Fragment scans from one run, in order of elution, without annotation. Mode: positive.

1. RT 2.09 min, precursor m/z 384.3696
286.0492 999
110.0165 835
229.0530 833
363.0187 781
155.0170 432
217.0213 332
266.0078 330
315.0164 311
84.0001 224
86.0501 223
296.0322 217
183.0657 214
101.0197 214
197.0394 210

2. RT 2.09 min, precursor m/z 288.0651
86.0505 999
175.0271 297
130.0028 140
120.0222 135
129.0374 114
229.0537 106
84.0012 101
171.0343 101
116.0137 85
105.9961 80
167.0065 78
245.0184 76
143.0484 74
258.9616 68

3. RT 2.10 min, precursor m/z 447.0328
447.0322 999
316.0479 571
342.0349 439
86.0507 439
228.9991 310
183.0657 298
104.0000 283
201.0147 238
211.0481 174
219.0361 119
147.0062 97
317.0507 87
181.0143 60
83.9994 59

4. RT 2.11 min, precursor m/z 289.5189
86.0505 999
120.0217 443
245.0176 234
84.0004 220
229.0514 199
175.0280 193
105.9966 192
87.0530 162
217.0372 150
171.0342 147
130.0023 136
130.0244 130
185.0095 122
119.9878 101

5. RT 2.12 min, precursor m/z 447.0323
447.0324 999
316.0473 745
342.0348 473
86.0502 393
228.9982 328
104.0007 309
183.0649 274
211.0490 232
201.0145 223
219.0342 133
317.0504 81
343.0383 62
181.0136 57
429.0293 34

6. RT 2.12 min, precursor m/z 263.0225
120.0220 999
116.0126 828
263.0223 311
121.0251 90
117.0155 39
103.0028 26
86.0515 22
93.0214 22
87.0531 21
84.0374 20
129.0384 15
136.0043 13
132.0447 13
161.0339 12

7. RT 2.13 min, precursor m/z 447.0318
447.0322 999
316.0473 765
342.0345 419
86.0506 403
183.0654 356
104.0003 313
228.9973 295
201.0134 227
211.0476 155
219.0358 142
181.0128 70
317.0509 69
343.0367 61
247.0045 51

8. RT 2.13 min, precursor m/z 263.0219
120.0214 999
116.0130 759
263.0230 349
121.0228 65
117.0144 49
103.0018 34
86.0505 21
91.0056 19
84.0350 16
118.0083 16
130.9794 13
110.0152 13
235.0090 12
251.9823 12

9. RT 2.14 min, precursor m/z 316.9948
147.9906 999
142.0190 606
102.0025 350
129.9856 290
83.9992 213
155.0092 148
86.0498 124
127.0244 118
173.0495 98
143.0210 89
136.0083 71
84.0361 66
116.0104 51
143.0532 50

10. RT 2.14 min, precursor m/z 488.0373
488.0386 999
245.0196 717
244.0201 684
120.0217 566
341.0323 547
217.0354 500
147.0067 301
216.0252 292
342.0337 263
86.0500 222
129.9877 130
198.0237 130
129.0381 123
147.9917 123

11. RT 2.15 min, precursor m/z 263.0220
120.0216 999
116.0128 847
263.0203 273
121.0250 71
103.0022 52
117.0176 43
129.0401 18
93.0204 17
118.0131 11

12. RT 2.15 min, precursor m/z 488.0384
488.0389 999
245.0190 381
341.0324 362
244.0206 356
120.0217 324
217.0345 282
147.0070 254
342.0328 216
357.0565 170
183.0659 160
86.0501 144
316.0464 143
216.0243 110
211.0498 107

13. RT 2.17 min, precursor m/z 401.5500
244.0195 999
84.0354 416
147.0065 299
136.0101 232
299.0746 231
129.0395 170
227.0000 169
396.0857 132
129.9862 129
245.0213 107
181.0507 91
261.0067 89
281.0741 80
233.0231 65

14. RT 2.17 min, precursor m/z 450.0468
366.0417 999
378.0356 646
230.0342 591
396.0399 530
432.0432 267
253.0047 248
86.0503 225
414.0396 191
367.0438 147
212.0319 136
450.0484 122
261.0042 114
231.0390 102
164.0297 96

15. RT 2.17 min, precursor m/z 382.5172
244.0557 999
167.0033 383
195.9708 355
258.9586 310
194.9873 276
217.0344 202
102.0025 144
147.0425 136
342.0316 122
185.0068 121
245.0578 120
83.9988 116
276.9615 108
177.9672 92

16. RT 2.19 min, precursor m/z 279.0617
116.0124 999
129.0394 679
84.0346 444
86.0505 321
230.0442 248
117.0160 107
256.0489 97
83.9981 73
208.0658 67
231.0500 55
185.0788 55
213.0615 45
270.0583 36
199.0636 31

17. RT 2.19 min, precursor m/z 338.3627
244.0556 999
110.0155 965
84.0351 368
129.0388 273
226.0262 268
147.0425 254
120.0215 181
130.0224 179
240.0161 159
245.0580 156
217.0337 147
298.0214 144
312.0136 132
266.0423 121

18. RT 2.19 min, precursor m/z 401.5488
244.0184 999
84.0349 541
136.0098 495
147.0064 415
129.0393 377
86.0509 283
227.0007 209
129.9858 201
299.0769 194
217.0203 170
245.0202 135
261.0062 133
181.0491 126
83.9978 121

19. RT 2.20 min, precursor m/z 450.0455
366.0406 999
230.0339 445
396.0372 423
378.0352 375
253.0044 272
86.0497 272
432.0458 206
110.0148 194
212.0319 130
367.0431 129
164.0322 116
207.0173 106
414.0408 89
231.0378 87

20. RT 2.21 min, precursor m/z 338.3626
110.0155 999
244.0552 845
84.0348 413
129.0390 242
147.0424 212
130.0223 170
226.0258 158
240.0166 158
217.0344 155
120.0210 143
312.0127 127
274.0301 124
266.0409 108
245.0583 103

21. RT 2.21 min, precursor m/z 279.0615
116.0118 999
129.0393 645
84.0347 451
86.0499 366
230.0475 288
83.9988 166
208.0598 127
120.0218 122
110.0149 118
212.0464 114
215.0370 103
210.0604 91
130.0459 89
183.0648 85

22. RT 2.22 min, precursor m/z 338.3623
110.0154 999
244.0550 834
84.0350 420
129.0385 305
147.0418 220
226.0259 210
120.0213 203
130.0227 190
240.0178 174
312.0123 141
217.0330 126
245.0558 111
274.0294 109
266.0421 109

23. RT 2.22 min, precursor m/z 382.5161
110.0151 999
244.0554 979
363.0175 506
194.9866 467
167.0027 444
315.0129 443
83.9977 432
155.0190 370
102.0020 306
258.9572 296
86.0497 273
195.9703 266
266.0049 257
217.0328 256

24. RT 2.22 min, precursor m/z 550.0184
532.0156 999
110.0154 592
550.0173 401
533.0173 214
137.0032 164
227.0102 164
164.9881 156
192.9713 144
341.0322 130
234.9749 102
86.0499 101
147.0056 78
234.0021 69
201.0311 68

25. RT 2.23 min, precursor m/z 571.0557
230.0085 999
243.0233 129
215.0402 126
231.0108 102
329.0343 80
342.0493 48
571.0561 44
212.9897 30
86.0496 26
197.0372 22
245.0173 21
428.0244 20
331.0132 20
216.0432 16

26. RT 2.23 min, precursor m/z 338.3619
110.0150 999
244.0542 783
84.0352 359
129.0391 303
226.0263 239
147.0421 238
120.0209 225
217.0331 159
130.0228 140
240.0179 137
298.0209 131
86.0502 129
312.0120 126
226.0481 117

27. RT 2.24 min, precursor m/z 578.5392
578.5399 999
217.0193 838
314.0309 490
576.0379 322
575.0302 178
576.5468 158
428.0242 136
226.0155 135
208.9972 129
245.0170 129
139.0195 119
331.0134 115
266.0045 115
110.0158 111

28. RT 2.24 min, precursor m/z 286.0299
86.0492 999
215.0422 691
243.0248 678
83.9994 661
156.0023 528
120.0200 448
212.9877 423
245.0198 420
105.9947 360
175.0331 344
116.0134 248
125.9907 239
110.0173 214
216.9780 195

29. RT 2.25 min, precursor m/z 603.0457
603.0461 999
244.0179 595
147.0054 180
136.0098 110
169.0537 97
407.0120 95
197.0366 95
233.0216 68
245.0209 67
129.9854 66
504.0216 55
360.0322 44
226.9997 40
261.0043 27

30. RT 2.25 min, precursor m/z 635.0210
136.0095 999
215.0401 928
420.9838 924
181.0123 457
635.0203 436
344.0271 405
291.9972 366
421.9870 194
326.0240 175
341.0303 116
216.0421 103
137.0114 101
208.9966 100
201.9934 80

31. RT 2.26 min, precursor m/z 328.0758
229.0498 999
328.0755 246
197.0371 130
230.0523 121
169.0537 87
86.0499 18
198.0400 13
185.0790 11
231.0558 10

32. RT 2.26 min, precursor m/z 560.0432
217.0185 999
230.9918 271
203.0086 250
344.0272 98
218.0207 92
86.0495 85
330.0542 83
140.0023 65
560.0432 35
185.0057 31
167.9861 27
231.9940 23
199.0163 21
204.0114 20

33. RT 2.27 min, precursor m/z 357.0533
86.0499 999
129.0386 693
147.9886 548
226.0150 520
83.9983 477
84.0350 430
339.0523 243
115.0285 182
129.9862 180
102.0024 175
243.0238 158
213.0511 154
342.0949 136
198.0334 123

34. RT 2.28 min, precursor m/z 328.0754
229.0497 999
328.0752 240
197.0370 133
230.0521 111
169.0534 89
198.0392 14
183.0629 14
86.0493 13
231.0554 11
170.0574 11

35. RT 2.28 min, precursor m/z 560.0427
217.0182 999
230.9916 263
203.0084 201
344.0270 97
218.0206 87
330.0534 79
86.0493 73
140.0023 49
560.0423 33
231.9946 27
185.0059 22
167.9859 21
204.0115 19
345.0288 17

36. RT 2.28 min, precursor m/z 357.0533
86.0493 999
129.0389 575
102.0020 394
83.9975 373
226.0132 344
147.9894 327
84.0345 303
229.0142 246
243.0216 239
201.0308 226
247.0017 213
110.0138 199
339.0505 189
115.0294 151

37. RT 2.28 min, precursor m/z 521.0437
217.0177 999
245.0014 428
129.0387 313
110.0149 280
229.0138 257
201.0296 256
86.0491 251
84.0339 192
314.0269 186
227.0088 149
132.9958 114
199.0125 90
243.9823 89
83.9982 82

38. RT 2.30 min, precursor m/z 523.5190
110.0149 999
217.0181 917
227.0096 352
86.0495 251
435.9862 224
314.0282 185
129.0380 173
245.0009 112
84.0349 97
218.0184 97
132.9952 96
201.0284 92
243.9811 87
279.0070 84

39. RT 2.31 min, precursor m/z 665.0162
203.0083 999
229.0130 564
662.5258 349
300.0188 337
463.0112 292
435.0273 239
663.0265 225
136.0091 218
201.0289 214
665.0158 174
86.0492 139
204.0105 84
366.0019 83
464.0139 81

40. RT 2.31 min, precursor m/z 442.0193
86.0493 999
203.0079 919
83.9980 746
116.0118 687
110.0143 678
244.9640 469
102.0018 438
129.0385 416
216.9808 390
230.9908 329
101.0182 296
140.0021 262
185.0047 258
180.9750 251

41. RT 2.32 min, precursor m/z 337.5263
244.0169 999
143.0481 706
147.0050 221
233.0205 213
129.9855 183
171.0314 146
261.0045 144
245.0188 142
136.0085 123
226.9974 115
83.9980 74
144.0507 45
268.0425 42
120.0203 30

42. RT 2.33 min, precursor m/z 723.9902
723.9894 999
437.0060 841
618.9946 299
216.9812 275
120.0202 218
185.0048 202
438.0089 195
157.0212 178
207.0162 157
188.9982 150
508.0125 148
600.9916 143
167.0023 141
235.0001 105

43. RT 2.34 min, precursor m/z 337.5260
244.0167 999
143.0479 671
147.0043 185
171.0321 150
129.9853 148
233.0189 140
261.0043 139
136.0086 100
226.9976 95
245.0195 88
83.9978 70
144.0510 38
268.0441 31
120.0192 28

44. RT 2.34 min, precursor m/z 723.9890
723.9883 999
437.0062 850
216.9806 391
618.9926 286
120.0203 260
428.0211 252
167.0012 190
188.9975 186
438.0068 173
185.0042 165
508.0110 148
207.0152 148
600.9944 141
721.9937 139

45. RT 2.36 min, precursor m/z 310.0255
244.0532 999
103.9985 786
147.0415 187
84.0340 184
120.0196 183
217.0314 174
130.0208 156
129.0380 137
245.0314 131
245.0527 122
226.0502 103
286.0348 84
105.9925 46
300.0362 40

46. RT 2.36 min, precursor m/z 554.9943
245.0001 999
244.0167 373
553.0842 283
120.0199 150
136.0083 143
246.0023 104
283.0146 83
147.0046 63
211.0451 53
183.0623 47
310.9969 40
129.9852 32
343.0408 27
169.0519 24

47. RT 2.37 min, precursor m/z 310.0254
244.0522 999
103.9982 954
147.0407 207
217.0314 177
120.0197 166
245.0361 155
84.0340 153
129.0380 112
130.0214 105
286.0339 94
226.0486 83
105.9925 50
104.9997 37
310.0276 37

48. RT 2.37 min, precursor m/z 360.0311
229.0481 999
360.0311 332
103.9983 170
228.9940 114
201.0110 109
230.0508 105
181.0106 31
86.0486 25
132.0363 18
217.0330 16
183.0626 15
229.9966 14
342.0290 13
245.0145 13

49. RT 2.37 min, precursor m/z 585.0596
344.0247 999
585.0595 205
345.0273 161
242.0377 141
226.9967 119
86.0490 105
199.0133 90
131.0523 72
229.0124 62
226.0146 38
183.0260 30
486.0356 24
225.0180 23
346.0331 22

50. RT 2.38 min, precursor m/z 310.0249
244.0522 999
103.9981 889
120.0202 216
217.0326 215
84.0339 200
147.0403 180
245.0216 102
129.0374 99
130.0209 95
245.0544 81
226.0491 72
105.9932 64
251.0057 63
86.0493 54

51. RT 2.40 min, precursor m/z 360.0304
229.0478 999
360.0304 326
103.9980 199
230.0512 118
228.9934 105
201.0104 105
200.0454 73
86.0490 67
217.0319 36
181.0098 34
120.0194 25
245.0157 24
132.0356 23
228.0287 21

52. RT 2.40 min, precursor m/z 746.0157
746.0151 999
244.0520 296
217.0316 217
743.0648 171
167.0014 101
742.0601 86
258.9534 79
682.0481 76
147.0406 67
283.9933 67
194.9842 66
744.0629 47
129.0379 45
155.0067 43

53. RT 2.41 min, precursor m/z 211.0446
211.0443 999
86.0486 146
183.0605 118
153.9974 95
138.0587 57
98.0080 56
114.0318 37
155.0783 23
155.0034 19
184.0643 15
152.9884 8
126.0217 7
126.0636 6
127.0209 6

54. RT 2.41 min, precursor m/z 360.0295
229.0474 999
200.0446 363
360.0320 357
103.9971 199
217.0305 186
86.0491 180
245.0137 137
230.0496 135
228.9947 129
228.0275 112
201.0096 105
263.0187 64
116.0101 57
120.0192 56

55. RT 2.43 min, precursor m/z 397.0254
229.0467 999
351.0412 752
265.9897 684
183.0611 288
86.0482 197
352.0427 106
230.0492 105
83.9965 82
286.0418 79
238.0067 76
266.9908 73
397.0234 69
185.0399 61
215.0366 57

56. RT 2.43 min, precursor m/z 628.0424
415.0280 999
416.0301 207
155.0054 186
283.9913 150
186.0338 97
127.0219 92
628.0397 79
243.0187 55
244.9979 49
141.0312 48
186.9809 41
214.0185 40
86.0486 39
197.0335 38

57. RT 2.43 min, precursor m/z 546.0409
376.0137 999
261.0007 724
233.0182 573
215.0366 388
136.0079 341
300.0535 284
286.0429 191
116.0098 180
86.0481 176
377.0157 165
143.0469 152
268.0401 142
183.0606 130
262.0041 119

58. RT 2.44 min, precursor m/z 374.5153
244.0503 999
166.9996 716
232.9852 446
185.0024 331
147.0399 184
217.0301 176
245.0314 145
83.9973 143
214.9814 131
103.9975 124
84.0331 113
120.0194 109
102.0009 102
130.0192 94

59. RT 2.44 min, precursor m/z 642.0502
472.0222 999
226.0113 281
473.0240 237
642.0480 170
198.0287 108
354.9965 105
525.0248 101
115.0263 96
357.0109 56
455.0061 52
396.0415 48
229.0087 45
212.0025 43
640.0739 42

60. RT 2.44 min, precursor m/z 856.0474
856.0474 999
283.9915 871
643.0337 689
155.0051 362
397.0244 287
644.0362 226
369.0426 200
186.0342 137
256.0087 135
127.0221 128
610.0392 117
709.0607 111
284.9937 109
496.0486 62

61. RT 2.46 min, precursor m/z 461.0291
229.0459 999
205.0025 141
157.0197 127
230.0487 101
232.9855 49
101.0165 32
103.9973 14
113.0115 12
158.0208 10
86.0474 10

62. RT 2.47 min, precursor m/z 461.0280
229.0452 999
205.0011 134
157.0188 110
230.0477 108
232.9837 49
101.0163 26
103.9969 23
251.0313 23
86.0485 20
113.0122 17
110.0130 16
183.0601 12
178.0462 11
206.0024 11

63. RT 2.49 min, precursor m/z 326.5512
244.0124 999
185.0742 389
86.0479 351
169.0502 232
147.0018 208
197.0327 175
213.0567 141
226.9940 136
310.0658 121
129.9833 120
245.0136 107
128.0407 63
83.9958 56
186.0770 49

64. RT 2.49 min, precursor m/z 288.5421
110.0127 999
116.0095 724
251.0305 457
223.0481 376
86.0478 241
178.0465 241
252.0328 74
111.0151 56
117.0119 51
224.0507 45
161.0289 41
83.0135 37
137.9959 36
95.0085 31

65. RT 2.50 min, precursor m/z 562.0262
229.0441 999
360.0248 160
230.0468 108
103.9964 102
185.0016 95
315.9829 93
130.0190 80
203.0038 70
175.0213 57
562.0263 42
140.9932 29
361.0274 28
333.9846 26
157.0184 21

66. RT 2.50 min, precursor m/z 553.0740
553.0740 999
229.0438 361
325.0324 174
440.0431 153
211.9998 119
230.0025 89
211.0419 88
308.9978 83
343.0343 76
166.9978 74
184.0173 62
239.0238 61
183.0593 61
86.0471 54

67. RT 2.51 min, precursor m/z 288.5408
110.0121 999
116.0085 751
251.0292 497
223.0468 340
86.0475 254
178.0453 238
252.0299 72
117.0121 63
224.0495 59
111.0145 52
137.9945 40
161.0291 40
183.0577 34
92.9927 29

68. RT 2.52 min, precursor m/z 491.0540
229.0435 999
136.0054 272
230.0460 111
235.0297 104
263.0119 44
137.0080 22
118.9863 19
344.0173 18
236.0335 13
120.0174 12

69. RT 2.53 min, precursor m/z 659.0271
244.9945 999
489.0016 621
659.0275 263
217.0272 213
490.0042 160
415.0363 155
245.9973 113
268.0360 98
387.0538 92
120.0175 57
171.0269 49
560.0054 46
143.0441 40
657.0095 39

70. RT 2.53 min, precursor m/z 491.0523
229.0429 999
136.0051 231
230.0455 103
235.0301 91
344.0175 48
263.0110 43
120.0175 27
245.0078 24
217.0271 19
137.0069 17
118.9856 16
199.0105 15
373.9929 15
236.0331 14

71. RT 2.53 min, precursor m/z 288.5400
110.0119 999
116.0087 738
251.0282 424
223.0461 417
86.0471 264
178.0441 248
117.0105 66
120.0161 61
111.0146 61
224.0482 60
183.0597 46
95.0064 41
92.9913 37
219.0052 36

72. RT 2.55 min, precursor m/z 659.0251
244.9944 999
488.9999 643
659.0253 287
217.0264 187
490.0027 156
657.0079 152
415.0347 142
387.0528 94
245.9965 92
268.0354 86
120.0166 81
171.0262 59
440.0430 58
416.0367 49

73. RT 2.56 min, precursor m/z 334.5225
201.0227 999
229.0417 500
211.9977 492
86.0465 391
156.0219 178
184.0140 148
166.9970 146
202.0257 106
141.0292 95
125.0040 83
229.0034 77
194.9787 69
326.0138 58
87.9889 57

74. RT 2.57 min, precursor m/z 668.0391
440.0368 999
229.0409 623
211.9971 417
441.0396 248
201.0227 141
166.9958 130
308.9943 113
184.0147 108
668.0394 94
230.0438 81
194.9788 76
326.0125 56
651.0216 45
213.0003 44

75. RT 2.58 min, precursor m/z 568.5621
229.9994 999
226.0062 191
86.0466 139
230.9982 109
339.0371 87
212.9814 87
129.0335 81
186.0302 79
198.0244 62
229.0425 49
329.0227 44
183.0574 43
115.0239 39
132.9897 38

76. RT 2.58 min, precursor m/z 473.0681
243.0138 999
86.0463 759
231.0553 733
215.0313 337
356.0455 218
244.0158 111
116.0053 100
229.0427 87
232.0568 67
360.0324 64
118.0215 57
87.0495 54
197.0271 53
101.9988 52

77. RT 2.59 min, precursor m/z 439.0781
211.0383 999
439.0782 863
324.0695 596
183.0561 541
86.0462 367
326.0479 351
229.0402 350
116.0072 204
325.0724 95
212.0409 92
184.0594 60
327.0495 55
98.0044 52
296.0873 38

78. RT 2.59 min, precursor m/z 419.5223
229.9992 999
337.0593 312
365.0400 256
155.0012 218
217.0252 213
212.9802 138
183.0565 120
399.0066 108
245.0062 101
127.0188 101
231.0005 96
252.0093 92
86.0460 74
132.9903 67

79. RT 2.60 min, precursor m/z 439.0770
211.0381 999
439.0769 848
324.0690 656
183.0558 430
326.0473 353
229.0403 330
86.0460 307
116.0073 178
325.0713 106
212.0399 95
327.0499 48
184.0594 45
296.0874 44
230.0433 36

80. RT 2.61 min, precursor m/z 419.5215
229.9986 999
337.0583 329
155.0009 312
365.0385 268
217.0246 214
120.0165 139
127.0195 123
399.0063 119
245.0062 113
183.0563 104
212.9798 103
230.9995 93
252.0072 83
366.0399 58

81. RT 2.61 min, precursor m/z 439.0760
211.0375 999
439.0758 912
324.0683 650
183.0557 433
326.0466 368
229.0398 355
86.0459 320
116.0070 159
212.0404 118
325.0705 102
327.0491 60
213.0516 52
296.0879 46
184.0585 45

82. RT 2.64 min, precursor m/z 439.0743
211.0367 999
439.0743 801
326.0454 607
324.0669 559
229.0394 539
183.0546 517
86.0454 474
116.0068 267
342.0699 172
213.0513 111
197.0257 109
169.0479 95
328.0588 84
325.0716 82

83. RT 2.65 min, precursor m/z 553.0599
326.0445 999
229.0379 286
360.0125 240
327.0473 152
263.0064 124
200.0369 114
228.0175 52
155.0357 42
86.0453 39
230.0407 38
325.0250 37
183.0183 26
141.0264 26
125.9862 22

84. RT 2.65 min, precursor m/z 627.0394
383.0384 999
627.0391 937
229.0386 522
154.9992 285
384.0409 211
217.0222 176
286.0328 173
127.0175 143
245.0035 99
120.0149 79
530.0350 59
230.0408 55
399.0037 52
183.0550 42

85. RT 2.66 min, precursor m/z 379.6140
118.0505 999
217.0771 863
245.0654 760
344.0954 750
227.0437 640
143.0775 604
268.0976 559
171.0670 485
102.0219 451
120.0445 357
229.0595 334
199.0549 247
84.0149 225
326.0907 184

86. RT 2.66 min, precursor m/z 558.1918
360.1023 999
263.0722 244
361.1051 200
264.0742 45
199.0927 28
229.0946 28
171.1035 27
327.1265 23
362.1075 22
126.0177 20
326.1266 19
296.1237 18
98.0285 15
195.0591 11

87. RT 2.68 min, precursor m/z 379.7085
245.1262 999
118.0803 986
344.1813 843
217.1309 821
227.1012 684
143.1129 679
102.0478 570
268.1651 463
171.1091 457
199.1047 312
229.1174 295
120.0740 281
326.1702 274
84.0369 181

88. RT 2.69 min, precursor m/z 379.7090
245.1306 999
118.0789 962
217.1303 902
344.1802 801
143.1129 793
120.0729 741
227.1026 701
171.1078 662
116.0649 580
86.0858 559
84.0355 492
229.1170 486
268.1680 428
218.1337 407

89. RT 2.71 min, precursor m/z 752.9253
215.1362 999
226.1162 448
653.3652 438
340.1613 264
453.2457 253
183.1454 207
229.1531 194
654.3615 181
211.1404 181
344.1827 146
635.3505 137
173.1255 133
86.0876 131
217.1317 131

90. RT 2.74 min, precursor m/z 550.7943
230.1109 999
136.0700 250
365.2205 233
326.2063 229
217.1312 218
155.0774 192
116.0638 179
235.1409 156
337.2214 130
263.1369 113
231.1143 112
245.1256 112
213.0830 98
229.1518 97

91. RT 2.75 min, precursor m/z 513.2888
245.1122 999
171.1452 286
120.0747 126
199.1412 124
455.2675 117
342.1815 113
246.1154 110
217.1309 105
227.1019 101
344.1819 90
84.0364 73
86.0876 72
197.1259 58
292.1639 55

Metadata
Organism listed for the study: Homo sapiens
Acquired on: maXis
Preparation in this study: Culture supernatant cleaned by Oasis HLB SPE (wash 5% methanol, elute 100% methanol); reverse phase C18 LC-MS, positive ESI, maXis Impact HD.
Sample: method: C18 reverse phase, positive ESI, maXis Impact HD; medium: tryptic soy broth; strain: Enterococcus faecium TX1330; setting: aerobic; extract: SPE, 100% methanol elution; material: culture supernatant
Title: HMP cultures full set
Tags: bacteria, cultures, gut
